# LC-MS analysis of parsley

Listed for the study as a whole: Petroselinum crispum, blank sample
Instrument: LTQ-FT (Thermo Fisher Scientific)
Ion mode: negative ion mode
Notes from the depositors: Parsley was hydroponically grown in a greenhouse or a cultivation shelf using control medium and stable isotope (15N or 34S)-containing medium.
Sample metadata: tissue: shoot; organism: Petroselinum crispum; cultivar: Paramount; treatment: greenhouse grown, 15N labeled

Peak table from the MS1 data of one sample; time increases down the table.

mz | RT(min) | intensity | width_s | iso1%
1015.3664 | 42.48 | 8.0e4 | 15 | 48
501.1622 | 42.48 | 7.9e4 | 22 | -
781.2162 | 42.48 | 7.2e4 | 23 | -
777.3217 | 42.48 | 3.3e4 | 14 | -
477.1410 | 42.48 | 3.2e4 | 17 | -
331.1757 | 42.48 | 2.8e4 | 28 | -
758.2622 | 42.48 | 2.5e4 | 30 | -
722.3079 | 42.48 | 1.7e4 | 14 | -
837.3721 | 42.48 | 1.6e4 | 15 | -
387.1109 | 42.48 | 1.6e4 | 15 | -
633.2390 | 42.52 | 6.2e4 | 22 | 32
419.1941 | 42.52 | 5.7e4 | 24 | -
1023.2444 | 42.52 | 4.0e4 | 14 | -
1111.3617 | 42.52 | 3.7e4 | 26 | -
645.2014 | 42.52 | 2.0e4 | 24 | -
325.1717 | 42.52 | 1.7e4 | 13 | -
835.3631 | 42.57 | 7.6e4 | 17 | -
863.4250 | 42.57 | 6.7e4 | 30 | 40
629.1935 | 42.57 | 5.4e4 | 18 | 27
325.1263 | 42.57 | 4.0e4 | 23 | -
761.2492 | 42.57 | 2.8e4 | 13 | -
714.3013 | 42.57 | 2.1e4 | 14 | -
325.1397 | 42.57 | 1.9e4 | 21 | -
325.1512 | 42.57 | 1.9e4 | 18 | -
815.2598 | 42.61 | 8.9e4 | 15 | -
959.3407 | 42.61 | 8.0e4 | 13 | -
303.0909 | 42.61 | 4.1e4 | 20 | -
130.2415 | 42.61 | 4.1e4 | 18 | -
751.3047 | 42.61 | 3.8e4 | 12 | 45
1113.4000 | 42.61 | 2.9e4 | 23 | -
651.3984 | 42.61 | 2.4e4 | 20 | -
650.9548 | 42.61 | 2.2e4 | 20 | -
841.2411 | 42.65 | 1.3e5 | 15 | 44
757.2560 | 42.65 | 6.8e4 | 36 | -
1051.2835 | 42.65 | 6.7e4 | 20 | -
721.2897 | 42.65 | 5.0e4 | 23 | -
595.2254 | 42.65 | 2.2e4 | 10 | -
383.1348 | 42.65 | 2.1e4 | 10 | -
675.1539 | 42.65 | 2.0e4 | 20 | -
325.0339 | 42.65 | 1.8e4 | 18 | -
325.1614 | 42.65 | 1.4e4 | 12 | -
651.5420 | 42.65 | 1.1e4 | 15 | -
650.5157 | 42.65 | 1.1e4 | 20 | -
805.3144 | 42.69 | 5.0e4 | 20 | -
969.3099 | 42.69 | 4.0e4 | 15 | -
705.1117 | 42.69 | 2.3e4 | 20 | -
783.3165 | 42.73 | 1.0e5 | 9 | -
833.3046 | 42.73 | 7.6e4 | 12 | -
949.2960 | 42.73 | 7.6e4 | 10 | -
515.1417 | 42.73 | 7.2e4 | 15 | -
861.2033 | 42.73 | 7.0e4 | 15 | -
427.1980 | 42.73 | 5.9e4 | 18 | -
858.2813 | 42.73 | 5.7e4 | 10 | -
565.1574 | 42.73 | 4.2e4 | 12 | -
673.1721 | 42.73 | 3.4e4 | 23 | -
704.1045 | 42.73 | 3.2e4 | 23 | -
535.1090 | 42.73 | 2.3e4 | 19 | -
457.2115 | 42.77 | 1.2e5 | 18 | -
883.2885 | 42.77 | 1.0e5 | 15 | 48
531.1726 | 42.77 | 9.6e4 | 18 | -
871.2394 | 42.77 | 5.9e4 | 20 | 50
429.2135 | 42.77 | 4.6e4 | 18 | -
471.1871 | 42.77 | 4.5e4 | 21 | -
765.3173 | 42.77 | 3.9e4 | 12 | -
919.3081 | 42.81 | 1.4e5 | 26 | 48
861.4127 | 42.81 | 1.3e5 | 15 | 40
663.1935 | 42.81 | 1.1e5 | 14 | 23
767.2760 | 42.81 | 4.6e4 | 14 | -
455.1696 | 42.81 | 4.2e4 | 13 | -
981.3558 | 42.81 | 4.2e4 | 14 | -
473.2026 | 42.81 | 3.5e4 | 18 | -
639.1546 | 42.81 | 3.4e4 | 18 | -
617.2294 | 42.81 | 2.9e4 | 14 | -
491.1195 | 42.81 | 2.6e4 | 17 | -
1089.3812 | 42.81 | 1.8e4 | 19 | -
714.3694 | 42.81 | 1.5e4 | 21 | -
697.2327 | 42.86 | 1.2e5 | 17 | 35
897.2272 | 42.86 | 7.2e4 | 14 | -
557.1873 | 42.86 | 6.6e4 | 16 | 27
547.1703 | 42.86 | 5.9e4 | 17 | 24
667.2273 | 42.86 | 4.6e4 | 17 | -
393.1770 | 42.86 | 4.5e4 | 15 | -
619.2252 | 42.86 | 4.4e4 | 11 | -
715.2457 | 42.86 | 3.2e4 | 17 | -
623.1986 | 42.86 | 2.6e4 | 38 | -
671.2576 | 42.86 | 2.4e4 | 15 | -
717.2522 | 42.86 | 2.3e4 | 17 | -
479.2120 | 42.86 | 2.2e4 | 57 | -
715.3764 | 42.86 | 2.0e4 | 36 | -
371.1715 | 42.86 | 1.9e4 | 21 | -
655.2560 | 42.90 | 8.2e4 | 15 | 29
441.1763 | 42.90 | 5.4e4 | 12 | -
1097.4718 | 42.90 | 5.1e4 | 12 | -
545.2209 | 42.90 | 4.4e4 | 21 | -
1050.4004 | 42.90 | 2.4e4 | 15 | -
783.2351 | 42.96 | 1.1e5 | 14 | 36
341.1244 | 42.96 | 1.1e5 | 17 | 17
833.3446 | 42.96 | 6.6e4 | 13 | 48
387.1300 | 42.96 | 4.2e4 | 17 | -
191.0564 | 42.96 | 3.7e4 | 23 | -
589.2527 | 42.96 | 2.5e4 | 22 | -
493.2016 | 42.96 | 1.3e4 | 17 | -
957.2432 | 43.01 | 9.6e4 | 14 | -
749.1920 | 43.01 | 8.9e4 | 17 | 44
613.2131 | 43.01 | 8.6e4 | 20 | 33
1007.3581 | 43.01 | 5.5e4 | 20 | 49
345.1559 | 43.01 | 5.3e4 | 17 | -
649.2339 | 43.01 | 3.9e4 | 20 | -
559.2993 | 43.01 | 3.8e4 | 14 | -
1107.3119 | 43.01 | 3.1e4 | 13 | -
809.2826 | 43.01 | 2.9e4 | 16 | -
631.2626 | 43.01 | 2.8e4 | 18 | -
843.2557 | 43.01 | 2.4e4 | 21 | -
837.3754 | 43.01 | 2.3e4 | 31 | -
891.2950 | 43.01 | 1.3e4 | 18 | -
593.2828 | 43.07 | 6.2e4 | 21 | 29
663.2856 | 43.07 | 4.1e4 | 29 | -
1013.4841 | 43.13 | 1.4e5 | 15 | -
973.4496 | 43.13 | 9.8e4 | 14 | 45
771.1963 | 43.13 | 6.1e4 | 21 | 40
405.1763 | 43.13 | 4.2e4 | 23 | -
457.1557 | 43.13 | 4.1e4 | 14 | -
1137.2825 | 43.13 | 3.8e4 | 21 | -
977.4788 | 43.13 | 3.7e4 | 18 | -
451.1827 | 43.13 | 3.5e4 | 38 | -
876.3149 | 43.13 | 2.9e4 | 22 | -
629.2438 | 43.13 | 2.8e4 | 14 | -
333.1918 | 43.13 | 1.9e4 | 19 | -
943.4052 | 43.13 | 1.4e4 | 33 | -
795.3308 | 43.13 | 1.2e4 | 19 | -
543.1724 | 43.20 | 1.2e5 | 15 | -
1069.3008 | 43.20 | 7.5e4 | 15 | -
435.1305 | 43.20 | 4.7e4 | 20 | -
617.2066 | 43.20 | 3.8e4 | 15 | -
329.1602 | 43.20 | 1.9e4 | 19 | -
819.2692 | 43.20 | 1.5e4 | 26 | -
559.1789 | 43.20 | 1.4e4 | 16 | -
1104.9988 | 43.20 | 1.4e4 | 39 | -
969.4169 | 43.25 | 1.1e5 | 23 | 45
881.4043 | 43.25 | 3.7e4 | 26 | -
375.2028 | 43.25 | 2.5e4 | 19 | -
497.1667 | 43.25 | 2.4e4 | 15 | -
419.1928 | 43.25 | 2.1e4 | 20 | -
805.2764 | 43.25 | 1.7e4 | 23 | -
1056.4143 | 43.25 | 1.5e4 | 42 | -
591.2681 | 43.32 | 9.3e4 | 35 | 27
651.2491 | 43.32 | 4.1e4 | 19 | -
529.1568 | 43.32 | 3.9e4 | 22 | -
729.1529 | 43.32 | 2.7e4 | 15 | -
521.2302 | 43.32 | 2.5e4 | 15 | -
251.0698 | 43.32 | 2.4e4 | 22 | -
551.2220 | 43.32 | 1.7e4 | 38 | -
563.1955 | 43.32 | 1.7e4 | 26 | -
797.2106 | 43.32 | 1.5e4 | 22 | -
773.1946 | 43.32 | 1.2e4 | 22 | -
607.2567 | 43.32 | 1.1e4 | 19 | -
1051.3840 | 43.40 | 1.5e5 | 15 | -
847.3239 | 43.40 | 1.1e5 | 19 | 51
735.2267 | 43.40 | 9.2e4 | 15 | -
689.2222 | 43.40 | 9.1e4 | 26 | 34
347.1715 | 43.40 | 5.9e4 | 14 | -
517.1558 | 43.40 | 5.4e4 | 19 | -
946.4285 | 43.40 | 2.1e4 | 30 | -
659.2121 | 43.40 | 1.8e4 | 14 | -
1129.3269 | 43.40 | 1.2e4 | 26 | -
1093.4404 | 43.45 | 1.2e5 | 14 | -
1027.4054 | 43.45 | 1.1e5 | 14 | 51
341.1244 | 43.45 | 1.1e5 | 19 | 14
1086.3869 | 43.45 | 1.0e5 | 14 | -
889.3733 | 43.45 | 8.7e4 | 22 | -
1053.3805 | 43.45 | 6.3e4 | 14 | 36
1181.3654 | 43.45 | 5.1e4 | 14 | -
1095.4428 | 43.45 | 4.7e4 | 23 | -
783.2313 | 43.45 | 4.4e4 | 14 | -
855.3811 | 43.45 | 3.5e4 | 19 | -
464.1882 | 43.45 | 2.9e4 | 19 | -
497.2248 | 43.45 | 2.6e4 | 27 | -
947.4302 | 43.45 | 2.5e4 | 19 | -
553.2482 | 43.45 | 2.1e4 | 19 | -
596.2288 | 43.45 | 1.8e4 | 14 | -
975.2990 | 43.50 | 1.0e5 | 19 | -
395.1929 | 43.50 | 4.1e4 | 27 | -
475.2190 | 43.50 | 3.7e4 | 23 | -
335.1718 | 43.50 | 3.5e4 | 23 | -
441.1968 | 43.50 | 3.0e4 | 14 | -
311.1103 | 43.50 | 2.2e4 | 14 | -
307.0826 | 43.50 | 2.2e4 | 19 | -
597.3112 | 43.50 | 1.9e4 | 23 | -
391.1614 | 43.50 | 1.6e4 | 58 | -
223.0822 | 43.50 | 1.2e4 | 102 | -
583.1806 | 43.50 | 1.1e4 | 19 | -
733.2121 | 43.56 | 1.4e5 | 19 | -
989.3233 | 43.56 | 8.5e4 | 16 | -
433.2085 | 43.56 | 6.1e4 | 19 | -
443.1923 | 43.56 | 5.9e4 | 16 | -
349.1874 | 43.56 | 4.4e4 | 16 | -
393.1770 | 43.56 | 3.3e4 | 23 | -
1060.3113 | 43.56 | 3.2e4 | 21 | -
907.3128 | 43.56 | 3.0e4 | 20 | -
829.3013 | 43.56 | 3.0e4 | 28 | -
585.1578 | 43.56 | 2.0e4 | 16 | -
459.1519 | 43.56 | 1.2e4 | 20 | -
442.0032 | 43.56 | 1.2e4 | 30 | -
499.2107 | 43.56 | 1.1e4 | 23 | -
695.2261 | 43.64 | 1.2e5 | 13 | -
655.2614 | 43.64 | 6.3e4 | 21 | 40
1061.3251 | 43.64 | 4.1e4 | 24 | -
485.2238 | 43.64 | 3.8e4 | 21 | -
581.1874 | 43.64 | 3.3e4 | 16 | -
439.2180 | 43.64 | 2.6e4 | 27 | -
877.3092 | 43.64 | 1.6e4 | 20 | -
397.2081 | 43.71 | 1.4e5 | 21 | 17
843.3257 | 43.71 | 1.3e5 | 17 | -
991.3399 | 43.71 | 8.9e4 | 12 | -
931.3410 | 43.71 | 7.7e4 | 25 | -
901.3007 | 43.71 | 7.6e4 | 17 | -
619.1863 | 43.71 | 6.8e4 | 17 | -
639.1565 | 43.71 | 6.7e4 | 21 | 25
568.2107 | 43.71 | 6.5e4 | 21 | -
355.0861 | 43.71 | 6.0e4 | 25 | -
413.1457 | 43.71 | 4.3e4 | 25 | -
1007.4723 | 43.71 | 3.5e4 | 17 | -
431.1556 | 43.71 | 3.0e4 | 21 | -
717.2708 | 43.71 | 2.7e4 | 27 | -
401.1454 | 43.71 | 2.4e4 | 40 | -
649.2323 | 43.71 | 2.3e4 | 43 | -
359.1496 | 43.71 | 2.1e4 | 17 | -
947.4450 | 43.71 | 1.9e4 | 39 | -
179.0563 | 43.71 | 1.7e4 | 63 | -
329.1398 | 43.71 | 1.7e4 | 21 | -
971.3734 | 43.71 | 1.6e4 | 49 | -
605.2429 | 43.71 | 1.4e4 | 100 | -
934.3727 | 43.71 | 1.4e4 | 17 | -
603.1971 | 43.71 | 1.1e4 | 30 | -
465.2701 | 43.78 | 1.1e5 | 17 | -
935.4212 | 43.78 | 4.5e4 | 38 | -
825.2210 | 43.78 | 4.1e4 | 31 | -
433.1731 | 43.78 | 2.3e4 | 56 | -
425.1452 | 43.78 | 2.3e4 | 22 | -
475.1281 | 43.78 | 2.2e4 | 17 | -
495.2104 | 43.78 | 1.5e4 | 22 | -
431.1948 | 43.78 | 1.4e4 | 31 | -
664.2897 | 43.78 | 1.1e4 | 49 | -
373.1874 | 43.85 | 6.6e4 | 26 | -
581.3182 | 43.85 | 6.5e4 | 58 | 31
637.1387 | 43.85 | 6.3e4 | 18 | -
887.3161 | 43.85 | 6.2e4 | 18 | -
1017.4401 | 43.85 | 6.2e4 | 35 | -
419.1926 | 43.85 | 3.6e4 | 18 | -
535.3122 | 43.85 | 3.4e4 | 58 | -
551.2366 | 43.85 | 3.3e4 | 35 | -
407.1923 | 43.85 | 1.5e4 | 17 | -
437.2039 | 43.85 | 1.5e4 | 18 | -
585.3444 | 43.85 | 1.3e4 | 58 | -
389.1846 | 43.85 | 1.1e4 | 78 | -
517.2247 | 43.85 | 1.1e4 | 22 | -
791.2597 | 43.85 | 1.0e4 | 33 | -
427.1976 | 43.92 | 2.2e4 | 18 | -
563.2353 | 43.92 | 1.9e4 | 57 | -
418.1808 | 43.92 | 1.5e4 | 22 | -
538.2229 | 43.92 | 1.2e4 | 18 | -
567.2648 | 44.01 | 1.1e5 | 14 | -
711.3451 | 44.01 | 7.4e4 | 22 | 28
547.1307 | 44.01 | 6.4e4 | 22 | 22
665.3023 | 44.01 | 6.1e4 | 44 | 31
463.2196 | 44.01 | 5.9e4 | 45 | 16
729.2529 | 44.01 | 4.1e4 | 31 | -
727.3099 | 44.01 | 3.9e4 | 18 | -
924.3021 | 44.01 | 3.5e4 | 22 | -
510.2274 | 44.01 | 3.2e4 | 68 | -
731.4033 | 44.01 | 2.6e4 | 22 | -
569.2246 | 44.08 | 1.1e5 | 18 | -
519.1735 | 44.08 | 5.9e4 | 18 | -
429.2136 | 44.08 | 4.0e4 | 36 | -
369.1193 | 44.08 | 3.9e4 | 17 | -
413.1091 | 44.08 | 3.1e4 | 22 | -
431.0987 | 44.08 | 3.1e4 | 27 | -
321.1471 | 44.08 | 2.2e4 | 18 | -
944.4250 | 44.08 | 2.1e4 | 18 | -
817.4069 | 44.08 | 1.4e4 | 17 | -
613.2169 | 44.15 | 1.5e5 | 17 | -
917.4021 | 44.15 | 1.2e5 | 17 | -
595.2249 | 44.15 | 8.1e4 | 39 | 25
574.1877 | 44.15 | 4.5e4 | 17 | 43
537.2185 | 44.15 | 3.6e4 | 35 | -
564.2309 | 44.15 | 3.5e4 | 17 | -
625.3055 | 44.15 | 2.7e4 | 49 | -
221.0669 | 44.15 | 2.5e4 | 22 | -
251.0779 | 44.15 | 2.2e4 | 17 | -
745.3263 | 44.15 | 2.1e4 | 43 | -
799.3722 | 44.15 | 1.6e4 | 37 | -
371.1713 | 44.22 | 1.0e5 | 27 | 19
619.1855 | 44.22 | 9.4e4 | 18 | -
415.1609 | 44.22 | 6.2e4 | 23 | 23
377.1822 | 44.22 | 4.7e4 | 49 | -
1021.4745 | 44.22 | 3.3e4 | 27 | -
453.2009 | 44.22 | 2.2e4 | 36 | -
1005.4785 | 44.22 | 2.2e4 | 88 | -
479.1218 | 44.22 | 2.1e4 | 27 | -
831.3272 | 44.22 | 2.0e4 | 18 | -
376.1072 | 44.22 | 1.5e4 | 14 | -
623.3359 | 44.22 | 1.2e4 | 27 | -
507.2772 | 44.22 | 1.1e4 | 31 | -
481.2258 | 44.22 | 1.0e4 | 32 | -
711.2118 | 44.29 | 1.2e5 | 18 | -
771.2689 | 44.29 | 9.8e4 | 23 | 40
535.1835 | 44.29 | 6.1e4 | 18 | -
269.1033 | 44.29 | 5.2e4 | 23 | -
875.2963 | 44.29 | 5.1e4 | 14 | -
853.2761 | 44.29 | 4.8e4 | 18 | -
729.3906 | 44.29 | 3.7e4 | 23 | -
717.2608 | 44.29 | 3.2e4 | 19 | -
629.2512 | 44.29 | 1.6e4 | 62 | -
359.1347 | 44.29 | 1.1e4 | 32 | -
715.3763 | 44.38 | 9.7e4 | 19 | -
355.1035 | 44.38 | 7.0e4 | 23 | -
361.1505 | 44.38 | 4.3e4 | 27 | -
385.1509 | 44.38 | 4.0e4 | 23 | -
685.2749 | 44.38 | 3.0e4 | 31 | -
683.2704 | 44.38 | 2.9e4 | 19 | -
1039.2849 | 44.38 | 1.9e4 | 44 | -
815.3915 | 44.38 | 1.9e4 | 26 | -
649.1402 | 44.38 | 1.4e4 | 38 | -
811.3614 | 44.38 | 1.0e4 | 27 | -
857.4039 | 44.45 | 1.1e5 | 47 | -
433.1143 | 44.45 | 9.4e4 | 23 | -
303.0668 | 44.45 | 8.9e4 | 26 | -
347.0569 | 44.45 | 8.8e4 | 23 | 14
625.1410 | 44.45 | 8.3e4 | 22 | -
417.2139 | 44.45 | 6.8e4 | 17 | -
583.3334 | 44.45 | 6.5e4 | 88 | 26
373.1503 | 44.45 | 6.0e4 | 23 | -
633.2335 | 44.45 | 4.3e4 | 22 | -
295.0824 | 44.45 | 3.6e4 | 23 | -
589.2524 | 44.45 | 2.4e4 | 39 | -
259.0774 | 44.45 | 2.2e4 | 19 | -
849.2723 | 44.45 | 2.0e4 | 30 | -
609.1459 | 44.53 | 1.1e5 | 17 | 36
755.1846 | 44.53 | 8.1e4 | 21 | -
467.1195 | 44.53 | 6.5e4 | 17 | -
857.1933 | 44.53 | 4.4e4 | 44 | 43
713.3623 | 44.53 | 4.1e4 | 13 | -
485.1662 | 44.53 | 3.8e4 | 17 | -
537.3281 | 44.53 | 3.4e4 | 29 | 32
433.2082 | 44.53 | 3.3e4 | 17 | -
379.1977 | 44.53 | 2.8e4 | 16 | -
673.2369 | 44.53 | 2.3e4 | 16 | -
735.2725 | 44.53 | 1.7e4 | 17 | -
517.1552 | 44.53 | 1.4e4 | 30 | -
457.1348 | 44.53 | 1.4e4 | 61 | -
461.2388 | 44.53 | 1.4e4 | 23 | -
1017.4412 | 44.60 | 7.8e4 | 20 | 54
665.1354 | 44.60 | 7.6e4 | 24 | 28
781.2190 | 44.60 | 5.3e4 | 15 | -
709.3290 | 44.60 | 5.0e4 | 15 | -
857.1991 | 44.60 | 4.9e4 | 53 | 38
635.1248 | 44.60 | 4.1e4 | 21 | -
395.1925 | 44.60 | 3.9e4 | 20 | -
762.2680 | 44.60 | 3.8e4 | 34 | -
621.1448 | 44.60 | 3.5e4 | 23 | 26
1069.2983 | 44.60 | 2.8e4 | 26 | -
329.1609 | 44.60 | 2.2e4 | 24 | -
592.2686 | 44.60 | 1.8e4 | 24 | -
859.4201 | 44.66 | 8.0e4 | 49 | -
729.2540 | 44.66 | 4.3e4 | 24 | -
567.3384 | 44.66 | 2.6e4 | 15 | -
501.1623 | 44.66 | 2.5e4 | 15 | -
485.2245 | 44.66 | 1.9e4 | 15 | -
945.4191 | 44.73 | 1.0e5 | 70 | 49
713.2615 | 44.73 | 8.6e4 | 26 | 40
771.1977 | 44.73 | 8.5e4 | 14 | 39
725.1921 | 44.73 | 6.6e4 | 14 | 28
591.1964 | 44.73 | 6.1e4 | 26 | 26
471.1514 | 44.73 | 3.9e4 | 30 | -
765.3015 | 44.73 | 3.4e4 | 14 | -
747.3454 | 44.73 | 3.2e4 | 26 | 49
829.3103 | 44.73 | 2.5e4 | 26 | -
787.3581 | 44.73 | 2.4e4 | 17 | -
427.1602 | 44.73 | 2.2e4 | 22 | -
643.2222 | 44.73 | 1.4e4 | 18 | -
567.1371 | 44.73 | 1.1e4 | 14 | -
783.3658 | 44.78 | 8.2e4 | 18 | 34
655.2575 | 44.78 | 7.0e4 | 22 | 34
651.1553 | 44.78 | 3.5e4 | 17 | -
975.4352 | 44.78 | 3.1e4 | 18 | -
701.2643 | 44.78 | 2.7e4 | 13 | -
483.2086 | 44.78 | 2.1e4 | 22 | -
447.0934 | 44.78 | 2.1e4 | 17 | -
929.4271 | 44.78 | 1.3e4 | 40 | -
417.1771 | 44.83 | 1.5e5 | 30 | 23
835.3618 | 44.83 | 8.3e4 | 22 | 46
587.1961 | 44.83 | 7.5e4 | 18 | 32
419.1927 | 44.83 | 7.0e4 | 26 | 24
1093.3555 | 44.83 | 6.7e4 | 14 | 54
855.3844 | 44.83 | 6.0e4 | 14 | -
877.2944 | 44.83 | 5.6e4 | 14 | -
415.1246 | 44.83 | 3.6e4 | 18 | -
463.0884 | 44.83 | 2.8e4 | 22 | -
331.1764 | 44.83 | 2.3e4 | 22 | -
849.3644 | 44.83 | 1.9e4 | 18 | -
